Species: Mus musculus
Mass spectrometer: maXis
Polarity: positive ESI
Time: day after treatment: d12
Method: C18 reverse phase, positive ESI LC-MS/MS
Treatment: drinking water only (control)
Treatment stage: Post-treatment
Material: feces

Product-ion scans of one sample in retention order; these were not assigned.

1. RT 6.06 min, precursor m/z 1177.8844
786.5948 4%; 785.5923 9%; 375.2891 15%; 358.2820 26%; 357.2795 100%; 339.2673 6%

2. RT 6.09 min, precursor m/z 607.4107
468.2636 8%; 465.2526 15%; 449.2515 26%; 448.2432 30%; 447.2398 88%; 430.2345 9%; 429.2311 39%; 413.2366 8%; 411.2620 12%; 410.7579 22%; 410.2539 35%; 402.2578 12%; 401.2483 9%; 358.2792 26%; 357.2770 100%; 355.2608 22%; 339.2657 9%; 337.2508 9%; 247.1675 11%; 215.1789 8%; 175.1476 8%; 149.1307 8%

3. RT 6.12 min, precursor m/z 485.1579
483.3071 48%; 482.3318 26%; 447.2417 18%; 443.2754 20%; 438.2637 37%; 437.2598 55%; 425.1794 15%; 411.1961 23%; 391.1178 14%; 379.1138 18%; 298.0795 19%; 297.0731 64%; 285.0743 32%; 273.0763 15%; 271.0588 50%; 259.0590 13%; 253.0483 17%; 211.1304 35%; 195.0271 27%; 177.0168 100%; 165.0176 31%; 107.0489 24%

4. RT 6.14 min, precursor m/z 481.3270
481.3269 100%; 463.3120 5%; 447.2348 4%; 443.2740 14%; 438.2662 8%; 437.2641 17%; 435.2433 15%; 397.2689 11%; 379.1144 5%; 357.2836 5%; 341.2036 7%; 313.2126 7%; 307.2836 14%; 306.2783 30%; 271.0567 6%; 215.1787 5%; 177.0201 5%; 175.1120 6%; 165.0214 6%; 149.0987 11%; 121.0633 4%; 109.1031 9%

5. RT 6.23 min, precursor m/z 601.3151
447.2404 5%; 431.2704 6%; 414.2683 5%; 413.2637 41%; 355.2599 11%; 215.0494 8%; 214.0471 100%; 192.0653 11%; 174.0535 8%; 146.0592 10%; 140.0701 4%

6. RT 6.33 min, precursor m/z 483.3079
483.3078 100%; 481.3280 19%; 481.3011 20%; 480.2893 10%; 468.2964 11%; 465.3057 14%; 463.2126 13%; 445.1983 11%; 437.2619 26%; 436.2529 11%; 401.0158 10%; 333.2431 16%; 253.1497 14%; 177.1619 10%; 165.1277 10%; 163.1107 13%; 149.0975 20%; 147.1147 15%; 145.1056 15%; 137.1336 13%; 121.0899 11%; 107.0872 17%

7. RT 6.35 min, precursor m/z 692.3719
692.3732 100%; 689.4227 5%; 606.8822 7%; 599.2128 6%; 579.2917 5%; 549.3141 7%; 386.7652 4%; 369.2880 5%; 367.1746 6%; 359.1659 5%; 357.2783 5%; 319.2416 4%; 319.2096 5%; 265.2202 4%; 265.0720 5%; 236.1283 5%; 226.0265 4%; 201.1217 6%; 174.0585 4%; 173.1313 5%; 125.1039 6%; 111.0810 5%

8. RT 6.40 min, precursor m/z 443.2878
443.2865 100%; 425.2799 15%; 423.3380 9%; 366.8620 11%; 315.2402 8%; 240.0606 9%; 235.1037 21%; 199.1454 10%; 191.1441 11%; 181.0974 11%; 173.0972 9%; 171.1169 18%; 159.1160 15%; 153.0990 12%; 151.0766 10%; 150.0954 12%; 149.0992 22%; 147.0828 10%; 135.0763 9%; 124.0853 9%; 119.0856 10%; 95.0873 10%

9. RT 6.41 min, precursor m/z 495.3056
495.3060 65%; 493.3265 18%; 385.2279 7%; 367.2166 13%; 349.2016 10%; 336.2162 15%; 335.2076 31%; 329.1967 8%; 327.1862 11%; 284.2308 12%; 232.1221 9%; 223.1284 28%; 222.1272 100%; 189.1453 13%; 188.1425 60%; 184.0727 20%; 183.1130 7%; 161.1323 12%; 159.1150 10%; 145.0813 11%; 131.0717 8%; 130.0638 29%

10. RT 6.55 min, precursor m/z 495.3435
495.3381 81%; 477.2846 25%; 435.2900 17%; 427.2752 34%; 426.2003 16%; 425.6527 19%; 367.2126 16%; 353.2000 17%; 342.9417 16%; 317.1754 19%; 313.2740 22%; 277.2157 19%; 249.1579 16%; 222.1273 27%; 203.1552 19%; 193.0923 16%; 184.0739 100%; 168.1041 18%; 149.0947 38%; 124.9979 35%; 119.0852 39%; 103.0404 17%

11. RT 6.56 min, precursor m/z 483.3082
483.3087 100%; 481.3248 62%; 458.8177 12%; 441.3287 11%; 427.2842 18%; 402.9485 11%; 398.2665 14%; 397.2724 22%; 334.2540 12%; 333.2359 23%; 315.1662 11%; 309.2987 19%; 308.2944 19%; 305.1395 18%; 299.1580 11%; 226.1191 11%; 186.0988 11%; 149.0972 11%; 121.1051 15%; 119.0905 13%; 105.0689 16%; 98.0607 10%

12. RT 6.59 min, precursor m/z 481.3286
481.3270 100%; 479.3052 3%; 478.3564 3%; 478.2190 3%; 465.3002 4%; 463.3028 6%; 398.2750 4%; 397.2677 13%; 343.2187 5%; 342.2115 3%; 341.2076 8%; 336.1931 4%; 313.2143 8%; 312.2018 3%; 308.2948 7%; 307.2799 7%; 239.0945 3%; 213.0527 4%; 191.1029 4%; 185.0778 3%; 165.0901 4%; 107.0823 4%
